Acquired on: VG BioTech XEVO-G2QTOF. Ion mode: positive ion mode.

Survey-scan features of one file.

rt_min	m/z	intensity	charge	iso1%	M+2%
0.08	141.960	4.1e1	-	-	-
0.38	97.969	9.6e1	-	-	-
0.46	97.967	6.3e1	-	-	-
0.56	97.967	5.5e1	-	-	-
1.24	111.007	5.7e1	-	-	-
1.35	68.997	1.1e2	-	-	-
1.75	147.046	5.4e1	-	-	-
1.76	123.040	1.5e2	-	-	-
2.17	163.038	4.4e2	-	-	-
2.27	120.081	1.1e3	1	13	-
2.27	103.055	2.1e2	-	-	-
2.29	103.053	1.6e2	-	-	-
2.97	709.204	1.6e2	-	-	-
2.97	163.039	1.3e2	-	-	-
3.07	135.043	8.4e2	-	-	-
3.07	89.038	1.4e2	-	-	-
3.07	111.042	8.7e1	-	-	-
3.08	163.039	1.1e4	1	11	-
3.08	145.028	1.1e3	-	-	-
3.08	355.104	4.3e2	-	-	-
3.08	117.033	3.2e2	-	-	-
3.08	356.101	7.6e1	-	-	-
3.10	136.046	1.3e2	-	-	-
3.38	145.029	2.2e2	-	-	-
3.39	163.039	2.1e3	-	-	-
3.39	135.044	1.2e2	-	-	-
3.39	117.031	7.6e1	-	-	-
3.40	164.036	8.7e1	-	-	-
3.79	147.044	9.2e2	-	-	-
3.79	119.049	4.5e2	-	-	-
3.80	91.055	1.2e2	-	-	-
4.07	85.028	8.0e1	-	-	-
4.07	303.050	4.6e3	1	17	-
4.09	153.019	1.3e2	-	-	-
4.20	835.250	1.8e2	-	-	-
4.20	834.295	5.9e2	-	-	-
4.20	706.241	1.1e2	-	-	-
4.21	835.287	3.2e2	1	51	-
4.46	818.278	3.6e1	-	-	-
4.48	836.306	9.6e1	-	-	-
4.76	690.243	1.4e2	-	-	-
4.76	819.245	9.8e1	-	-	-
4.77	689.246	1.2e2	-	-	-
4.77	568.203	5.6e1	-	-	-
4.78	818.281	1.2e3	1	45	17
4.78	689.236	2.5e2	-	-	-
4.88	777.256	1.4e3	1	49	11
4.89	217.081	1.9e2	-	-	-
5.01	482.190	3.0e1	-	-	-
5.01	509.163	1.7e2	-	-	-
5.01	510.205	4.8e1	-	-	-
5.02	510.178	1.3e2	-	-	-
5.03	527.190	6.5e2	1	22	-
5.04	509.181	6.7e2	-	-	-
5.20	509.184	6.7e2	-	-	-
5.24	297.109	3.7e1	-	-	-
5.27	465.194	8.6e1	-	-	-
5.28	592.159	4.2e2	-	-	-
5.28	475.170	2.5e2	-	-	-
5.28	593.149	1.2e2	-	-	-
5.30	593.170	1.1e2	-	-	-
5.31	159.081	6.3e1	-	-	-
5.32	199.111	2.7e1	-	-	-
5.33	511.194	1.8e2	-	-	-
5.41	527.195	1.4e3	1	18	-
5.46	607.149	1.1e2	-	-	-
5.46	510.194	1.1e2	-	-	-
5.49	527.184	1.5e2	-	-	-
5.52	499.194	1.9e2	-	-	-
5.54	481.181	7.8e1	-	-	-
5.54	608.155	3.4e1	-	-	-
5.55	625.158	3.1e2	-	-	-
5.57	626.179	5.9e1	-	-	-
5.66	155.085	4.7e1	-	-	-
5.67	509.173	2.5e2	-	-	-
5.67	147.083	3.8e1	-	-	-
5.69	510.177	2.6e2	-	-	-
5.69	510.191	2.4e2	-	-	-
5.69	493.197	8.2e1	-	-	-
5.69	481.185	5.7e1	-	-	-
5.70	463.185	1.4e2	-	-	-
5.71	528.200	1.3e2	-	-	-
5.71	491.176	1.1e2	-	-	-
5.78	447.176	3.7e1	-	-	-
5.81	465.182	5.8e1	-	-	-
5.82	483.201	1.3e3	1	26	10
5.85	465.195	1.2e2	-	-	-
5.85	437.186	6.3e1	-	-	-
5.88	173.097	3.7e1	-	-	-
6.03	492.178	1.1e2	-	-	-
6.59	475.175	1.2e2	-	-	-
6.59	493.184	5.2e2	1	40	17
6.60	187.080	8.6e1	-	-	-
6.61	431.194	1.0e2	-	-	-
6.61	476.177	9.0e1	-	-	-
6.61	171.080	4.3e1	-	-	-
6.61	187.072	1.5e2	-	-	-
7.68	512.202	4.0e2	1	48	-
7.70	1023.386	6.8e1	-	-	-
7.73	475.177	5.5e1	-	-	-
11.21	149.929	1.8e2	-	-	-
11.27	147.931	1.8e2	-	-	-
11.27	106.904	7.7e1	-	-	-
11.94	224.163	1.4e2	-	-	-
11.96	182.983	7.3e1	-	-	-
12.05	97.969	1.1e2	-	-	-
12.32	224.170	1.2e2	-	-	-
12.33	97.968	1.5e2	-	-	-
12.35	226.172	2.7e1	-	-	-
12.45	97.965	1.1e2	-	-	-
12.45	182.982	4.6e1	-	-	-
12.47	124.114	9.4e1	-	-	-
12.53	141.958	3.1e2	-	-	-
12.64	97.968	1.2e2	-	-	-
13.02	141.958	1.5e2	-	-	-
13.41	97.970	9.8e1	-	-	-
13.51	97.968	7.3e1	-	-	-
13.54	96.958	2.0e1	-	-	-
13.54	97.966	1.6e2	-	-	-
13.57	141.960	8.1e1	-	-	-
13.58	97.970	1.3e2	-	-	-
13.65	141.960	1.3e2	-	-	-
13.67	97.966	9.3e1	-	-	-
13.71	97.969	1.3e2	-	-	-
13.75	141.958	7.8e1	-	-	-
13.85	141.960	7.8e1	-	-	-
13.86	97.969	1.2e2	-	-	-
13.98	141.961	9.5e1	-	-	-
14.00	97.965	6.1e1	-	-	-
14.02	141.954	2.3e1	-	-	-
14.13	97.969	7.6e1	-	-	-
14.20	97.965	5.7e1	-	-	-
14.21	141.959	1.2e2	-	-	-
14.26	97.968	9.6e1	-	-	-
14.36	97.968	9.1e1	-	-	-
14.53	97.966	7.9e1	-	-	-
14.62	141.954	3.7e1	-	-	-
14.68	97.968	1.1e2	-	-	-
14.75	141.959	6.8e1	-	-	-
